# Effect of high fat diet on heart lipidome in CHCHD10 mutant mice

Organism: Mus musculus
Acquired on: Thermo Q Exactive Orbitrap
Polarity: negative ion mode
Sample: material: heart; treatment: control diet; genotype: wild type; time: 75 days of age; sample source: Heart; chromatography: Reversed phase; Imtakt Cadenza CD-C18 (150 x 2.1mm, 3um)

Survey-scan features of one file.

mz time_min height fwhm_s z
1522.122 20.07 3.3e5 8 1
1464.103 20.07 1.3e5 7 1
782.571 20.07 8.7e4 13 1
1529.203 20.07 6.8e4 11 1
1512.100 20.09 2.7e5 9 1
802.516 20.09 2.7e5 12 1
828.518 20.09 2.5e5 11 -
1532.164 20.09 2.1e5 9 1
931.640 20.09 1.2e5 8 1
931.491 20.09 9.4e4 11 1
870.499 20.09 7.8e4 15 1
1521.109 20.09 7.5e4 8 -
942.503 20.09 7.2e4 12 1
892.486 20.09 7.1e4 13 -
767.606 20.09 6.8e4 9 1
1516.131 20.09 6.3e4 12 1
1503.184 20.09 5.5e4 12 1
864.513 20.09 4.7e4 9 -
735.580 20.09 4.6e4 13 -
1580.084 20.09 4.3e4 5 -
807.552 20.11 5.9e5 11 1
868.645 20.11 2.7e5 9 -
874.512 20.11 1.8e5 11 1
909.642 20.11 1.5e5 11 -
1498.118 20.11 1.3e5 11 1
948.520 20.11 1.0e5 14 1
1540.128 20.11 9.5e4 9 1
896.506 20.11 8.8e4 12 -
1538.116 20.11 7.2e4 11 1
824.620 20.11 6.7e4 19 -
745.094 20.11 6.1e4 8 -
889.483 20.11 5.8e4 12 -
857.565 20.11 5.6e4 14 -
894.485 20.11 4.3e4 7 -
936.583 20.11 4.2e4 6 -
880.531 20.13 4.7e5 12 1
1161.736 20.13 2.7e5 18 1
862.561 20.13 1.7e5 12 -
897.520 20.13 1.4e5 13 1
1178.781 20.13 9.7e4 11 1
976.697 20.13 7.4e4 11 1
870.654 20.13 5.2e4 6 -
688.529 20.13 5.0e4 12 -
914.508 20.13 4.4e4 7 -
892.643 20.15 3.7e5 12 1
760.566 20.15 1.7e5 8 1
965.508 20.15 7.4e4 9 -
714.546 20.17 2.7e5 12 1
820.548 20.17 1.9e5 13 1
943.672 20.17 9.3e4 9 1
1543.217 20.17 4.9e4 12 1
633.620 20.17 4.6e4 9 -
876.520 20.17 4.2e4 15 -
890.640 20.19 2.4e5 9 1
863.613 20.19 2.0e5 9 -
675.537 20.19 1.1e5 11 1
691.532 20.19 9.1e4 9 -
914.612 20.21 2.9e5 9 1
1586.953 20.21 2.8e5 8 1
820.614 20.21 2.4e5 8 -
873.633 20.21 1.1e5 11 -
658.547 20.21 8.9e4 8 -
836.593 20.21 8.1e4 7 1
855.549 20.21 8.0e4 12 -
982.601 20.21 6.3e4 8 -
1547.192 20.21 5.2e4 8 -
894.623 20.21 5.1e4 13 -
838.561 20.23 2.4e5 26 -
1369.858 20.23 1.5e5 11 1
1152.764 20.23 1.4e5 9 1
952.629 20.23 1.4e5 9 -
866.630 20.23 1.2e5 11 1
746.514 20.23 6.8e4 60 -
1401.883 20.23 6.0e4 7 1
978.643 20.23 5.3e4 7 -
790.599 20.25 5.5e5 9 1
910.656 20.25 5.3e5 11 -
857.676 20.25 5.1e5 11 1
849.671 20.25 4.0e5 9 1
816.614 20.25 3.6e5 11 -
698.550 20.25 1.4e5 9 1
1517.205 20.25 8.6e4 6 1
822.636 20.25 6.3e4 9 1
896.639 20.25 5.3e4 8 -
762.508 20.25 5.2e4 56 -
902.626 20.27 2.4e5 9 1
869.613 20.27 1.7e5 9 -
312.172 20.27 1.2e5 46 -
875.610 20.27 1.1e5 9 1
864.616 20.27 1.0e5 12 -
947.606 20.27 9.7e4 8 1
1021.611 20.27 7.6e4 9 1
919.613 20.27 5.4e4 5 -
838.635 20.27 4.8e4 12 1
925.665 20.27 4.7e4 5 -
918.588 20.27 4.4e4 6 -
807.619 20.29 4.3e5 7 1
896.580 20.29 4.2e5 8 1
1209.734 20.29 4.1e5 9 1
873.672 20.29 4.1e5 9 1
757.618 20.29 3.3e5 9 1
231.932 20.29 3.2e5 55 -
953.621 20.29 2.9e5 8 1
634.882 20.29 2.8e5 23 -
852.657 20.29 1.8e5 9 1
602.892 20.29 1.7e5 15 1
632.886 20.29 1.3e5 23 -
633.885 20.29 1.2e5 13 -
473.283 20.29 9.8e4 11 -
970.609 20.29 9.0e4 9 1
1277.722 20.29 8.5e4 9 1
964.568 20.29 7.7e4 7 -
601.895 20.29 7.5e4 15 -
736.566 20.29 7.2e4 6 -
624.533 20.29 6.6e4 8 -
1590.290 20.29 6.3e4 5 1
958.722 20.29 5.8e4 7 -
818.729 20.29 5.0e4 6 -
1225.707 20.29 4.8e4 6 -
891.587 20.29 4.7e4 7 -
673.482 20.29 4.7e4 23 -
204.414 20.29 4.5e4 5 -
298.156 20.29 4.4e4 19 -
869.681 20.31 1.6e5 9 1
755.580 20.31 1.4e5 11 -
326.188 20.31 1.3e5 33 -
265.148 20.31 1.2e5 25 -
913.569 20.31 1.1e5 8 -
636.879 20.31 9.5e4 25 1
965.571 20.31 8.2e4 7 -
979.694 20.31 6.7e4 8 2
962.567 20.31 5.4e4 14 1
570.903 20.31 5.0e4 9 -
678.945 20.31 4.5e4 16 -
340.203 20.33 9.2e4 51 -
1575.224 20.35 2.7e5 7 1
894.661 20.35 2.4e5 13 1
808.586 20.35 1.5e5 9 -
913.657 20.35 8.6e4 16 -
989.660 20.35 7.4e4 9 1
990.511 20.35 6.7e4 11 -
837.643 20.35 4.8e4 11 -
1367.981 20.35 4.6e4 29 -
865.573 20.37 3.4e5 20 1
932.536 20.37 1.6e5 13 1
960.669 20.37 1.1e5 9 1
200.647 20.37 1.0e5 9 -
908.532 20.37 8.8e4 12 1
826.643 20.37 8.6e4 23 1
1277.848 20.37 8.6e4 8 1
600.897 20.37 7.2e4 15 -
1590.184 20.37 7.1e4 8 1
947.505 20.37 5.4e4 11 -
903.528 20.37 4.9e4 11 -
950.509 20.37 4.6e4 12 -
200.898 20.37 4.6e4 9 -
1582.157 20.39 4.0e5 7 1
841.572 20.39 2.1e5 11 -
886.542 20.39 1.6e5 13 -
1558.156 20.39 1.4e5 6 1
782.587 20.39 1.3e5 8 -
1551.220 20.39 1.0e5 9 1
783.637 20.39 9.4e4 14 1
766.572 20.39 9.2e4 34 -
956.546 20.39 6.4e4 15 -
1566.184 20.39 6.4e4 7 -
631.510 20.39 5.1e4 7 -
1213.767 20.41 4.5e5 21 1
938.552 20.41 4.3e5 14 1
863.555 20.41 4.3e5 14 1
1237.766 20.41 2.1e5 26 1
862.536 20.41 1.8e5 12 -
740.562 20.41 1.6e5 9 1
847.661 20.41 1.2e5 8 -
900.552 20.41 9.6e4 11 1
989.509 20.41 8.7e4 12 -
930.526 20.41 8.4e4 11 -
1000.523 20.41 8.1e4 13 1
982.539 20.41 7.7e4 13 1
965.510 20.41 6.0e4 11 1
954.525 20.41 5.9e4 14 -
965.660 20.41 5.1e4 7 -
876.552 20.41 4.2e4 9 -
911.651 20.43 4.8e5 25 1
860.537 20.43 2.9e5 15 -
914.551 20.43 2.6e5 13 1
860.600 20.43 1.3e5 9 1
614.520 20.43 9.9e4 8 -
787.610 20.43 6.7e4 20 -
810.608 20.43 6.4e4 9 -
1580.137 20.43 4.2e4 7 1
868.645 20.44 4.0e5 11 1
955.542 20.44 1.5e5 13 -
979.636 20.44 1.2e5 14 1
1006.539 20.44 1.2e5 14 1
820.548 20.44 8.4e4 12 1
928.524 20.44 7.1e4 19 1
761.595 20.44 6.5e4 18 -
1556.140 20.44 4.4e4 7 -
934.656 20.46 1.5e5 9 1
